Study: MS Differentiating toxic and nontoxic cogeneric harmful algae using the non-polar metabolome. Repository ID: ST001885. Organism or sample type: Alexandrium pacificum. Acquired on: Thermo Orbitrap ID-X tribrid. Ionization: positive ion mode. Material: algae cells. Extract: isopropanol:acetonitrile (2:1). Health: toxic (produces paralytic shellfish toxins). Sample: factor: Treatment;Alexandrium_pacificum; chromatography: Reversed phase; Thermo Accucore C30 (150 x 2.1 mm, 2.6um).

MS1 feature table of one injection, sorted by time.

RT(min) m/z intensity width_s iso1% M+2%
0.73 239.225 3.8e5 2 - -
0.74 174.149 2.5e6 4 14 -
0.74 227.139 1.3e6 4 12 -
0.74 245.113 1.1e6 4 13 -
0.74 252.144 1.1e6 3 8 -
0.74 347.145 7.8e5 3 - -
0.74 202.180 7.2e5 3 14 -
0.74 193.089 5.9e5 3 - -
0.75 193.163 1.9e6 4 5 -
0.75 151.035 1.8e6 7 18 17
0.75 285.145 1.6e6 4 13 -
0.75 170.066 1.6e6 7 7 16
0.75 569.314 7.2e5 3 25 -
0.75 194.118 5.7e5 4 13 -
0.75 658.411 3.8e5 4 75 -
0.75 614.385 3.8e5 4 81 -
0.76 305.157 2.1e6 3 12 -
0.76 652.411 1.8e6 4 30 8
0.76 437.236 1.7e6 3 21 -
0.76 481.262 1.3e6 3 16 -
0.76 525.288 9.6e5 3 25 -
0.76 261.131 9.0e5 3 11 -
0.76 740.464 6.7e5 4 39 -
0.76 179.074 5.9e5 5 - -
0.76 613.341 4.9e5 3 24 -
0.76 592.372 4.5e5 3 47 -
0.76 784.490 3.9e5 4 40 -
0.77 608.385 2.8e6 4 30 -
0.77 371.228 2.2e6 3 24 -
0.77 453.845 1.6e6 4 32 -
0.77 365.157 1.3e6 3 14 -
0.77 409.183 1.1e6 3 16 -
0.77 696.438 1.1e6 4 35 -
0.77 701.494 7.3e5 3 48 -
0.77 227.057 5.6e5 2 - -
0.77 217.105 4.2e5 3 - -
0.77 497.236 3.8e5 3 - -
0.77 242.000 3.7e5 7 23 36
0.78 283.175 2.8e6 3 13 -
0.78 153.034 1.7e6 4 12 10
0.78 300.202 1.6e6 3 12 -
0.78 213.091 1.6e6 4 9 15
0.78 171.044 1.5e6 3 13 15
0.78 372.259 1.2e6 3 22 -
0.78 416.285 9.0e5 3 22 -
0.78 239.149 8.6e5 3 - -
0.78 195.061 5.3e5 3 - -
0.78 351.066 4.8e5 3 - -
0.78 460.312 4.6e5 3 25 -
0.78 415.254 4.5e5 2 - -
0.78 475.325 4.2e5 3 - -
0.79 328.233 7.2e5 3 16 -
0.79 216.123 6.9e5 4 - -
0.79 340.259 5.7e5 3 - -
0.79 223.989 4.8e5 7 26 -
0.79 364.101 3.8e5 2 - -
0.79 696.538 3.8e5 6 31 -
0.79 905.680 3.8e5 4 52 -
0.80 498.401 5.9e5 3 30 -
0.80 724.570 5.4e5 4 53 -
0.80 242.139 4.0e5 3 - -
0.81 230.139 4.2e5 3 - -
0.82 314.196 6.5e5 5 24 -
0.82 288.181 5.2e5 5 18 -
0.83 302.196 1.4e6 4 16 -
0.83 316.212 1.3e6 6 17 -
0.83 272.186 7.5e5 4 17 -
0.83 300.181 6.3e5 6 18 -
0.83 274.165 5.3e5 4 - -
0.83 227.128 4.0e5 4 - -
0.84 241.143 8.6e5 4 19 -
0.84 205.122 4.7e5 3 - -
0.84 360.202 4.6e5 8 21 -
0.85 360.238 2.9e6 4 20 -
0.85 286.201 1.9e6 3 15 -
0.85 258.170 1.1e6 4 15 -
0.85 332.207 1.1e6 4 16 -
0.85 328.212 7.7e5 7 - -
0.85 374.217 6.8e5 6 - -
0.85 330.191 6.5e5 5 19 -
0.85 356.243 5.6e5 9 24 -
0.85 304.212 4.5e5 6 - -
0.85 386.217 4.4e5 7 21 -
0.85 223.133 4.1e5 4 - -
0.86 346.222 3.1e6 4 18 -
0.86 404.264 1.5e6 9 22 -
0.86 318.191 1.3e6 4 20 -
0.86 344.207 1.2e6 6 18 -
0.86 358.222 1.1e6 6 21 -
0.86 376.233 7.5e5 7 22 -
0.86 255.159 5.8e5 4 15 -
0.86 400.233 4.9e5 7 27 -
0.86 420.259 4.9e5 10 19 -
0.86 356.207 4.2e5 7 - -
0.86 316.175 4.0e5 6 - -
0.86 300.217 1.4e6 4 15 -
0.86 372.238 1.2e6 6 20 -
0.86 402.249 1.1e6 9 26 -
0.86 560.343 1.0e6 5 27 -
0.86 318.227 8.0e5 4 15 -
0.86 362.217 5.2e5 7 16 -
0.86 370.222 5.1e5 6 - -
0.86 376.269 4.6e5 12 27 -
0.86 430.244 4.6e5 8 25 -
0.87 348.238 1.1e6 5 21 -
0.87 334.222 8.7e5 4 20 -
0.87 418.244 7.0e5 7 22 -
0.87 406.280 5.3e5 6 23 -
0.87 362.254 3.8e5 9 25 -
0.88 386.254 1.1e6 10 - -
0.88 390.249 9.8e5 8 24 -
0.88 446.275 9.6e5 10 35 -
0.88 356.280 7.2e5 18 22 -
0.88 370.259 7.1e5 8 19 -
0.88 342.227 7.0e5 8 - -
0.88 428.264 6.0e5 11 - -
0.89 388.269 1.8e6 9 25 -
0.89 344.243 1.3e6 8 20 -
0.89 269.175 6.5e5 4 19 -
0.89 414.249 6.1e5 8 - -
0.89 384.238 4.8e5 8 23 -
0.89 474.270 3.8e5 9 22 -
0.90 314.233 1.7e6 4 18 -
0.90 392.264 1.5e6 5 19 -
0.90 388.233 1.1e6 7 19 -
0.90 416.264 1.1e6 9 26 -
0.90 171.149 1.0e6 3 - -
0.90 400.269 8.2e5 11 22 -
0.90 358.259 8.2e5 13 24 -
0.90 474.306 7.1e5 11 25 -
0.90 384.274 6.4e5 11 28 -
0.90 518.332 5.1e5 14 36 -
0.90 534.327 4.7e5 5 26 -
0.90 346.259 4.2e5 11 23 -
0.90 434.275 3.9e5 9 30 -
0.91 330.227 2.2e6 4 18 -
0.91 372.274 1.1e6 12 24 -
0.91 444.296 9.8e5 14 - -
0.91 402.285 8.0e5 15 29 -
0.91 444.259 6.7e5 9 - -
0.91 370.295 6.3e5 7 24 -
0.91 476.285 4.4e5 12 27 -
0.91 490.301 4.4e5 15 28 -
0.91 297.170 4.2e5 7 15 -
0.92 418.280 7.4e5 12 - -
0.92 432.259 6.8e5 8 27 -
0.92 332.243 5.2e5 8 - -
0.92 502.301 4.9e5 12 - -
0.92 472.290 4.4e5 13 31 -
0.92 456.296 4.3e5 11 27 -
0.92 398.290 3.9e5 15 - -
0.93 432.296 1.9e6 6 23 -
0.93 460.290 1.2e6 7 24 -
0.93 414.285 6.1e5 17 - -
0.93 398.254 3.7e5 12 - -
0.94 316.248 1.1e6 4 16 -
0.94 458.275 5.4e5 11 - -
0.95 451.164 5.7e5 5 17 -
0.96 548.307 1.7e6 3 23 -
0.96 328.248 1.1e6 11 17 -
0.96 408.259 7.2e5 4 26 18
0.96 428.301 7.2e5 15 - -
0.96 430.316 6.7e5 18 - -
0.96 486.306 6.1e5 11 28 -
0.96 458.311 5.9e5 13 - -
0.96 504.317 5.7e5 14 24 -
0.96 360.274 5.3e5 7 24 -
0.96 500.322 5.0e5 14 - -
0.96 516.317 5.0e5 12 - -
0.96 470.311 4.1e5 12 - -
0.96 490.337 3.7e5 17 34 21
0.97 374.254 3.2e6 4 20 -
0.97 346.222 1.7e6 4 17 -
0.97 430.280 1.3e6 11 26 -
0.97 416.301 1.1e6 6 28 -
0.97 448.290 7.4e5 11 22 -
0.97 553.262 5.4e5 4 24 -
0.97 390.285 5.4e5 11 23 -
0.97 462.306 5.2e5 13 26 -
0.97 618.385 4.2e5 4 37 -
0.97 456.332 4.1e5 20 - -
0.98 442.316 4.9e5 16 34 -
0.98 573.411 1.6e6 3 35 -
0.98 588.374 1.2e6 4 34 -
0.98 550.335 6.4e5 4 35 -
0.98 502.337 5.8e5 15 30 -
0.98 442.280 5.2e5 12 - -
0.98 649.467 4.1e5 3 28 -
0.98 223.169 3.8e5 3 - -
0.99 286.238 7.5e5 3 20 -
1.00 412.306 4.8e5 9 22 -
1.01 342.264 1.2e6 7 22 -
1.01 384.311 5.8e5 8 31 -
1.01 486.342 5.1e5 12 - -
1.01 297.206 4.1e5 6 18 -
1.02 386.290 1.2e6 6 25 -
1.02 428.337 5.8e5 6 - -
1.02 398.326 5.3e5 6 23 -
1.06 478.383 9.8e5 2 30 -
1.06 546.364 4.0e5 11 26 -
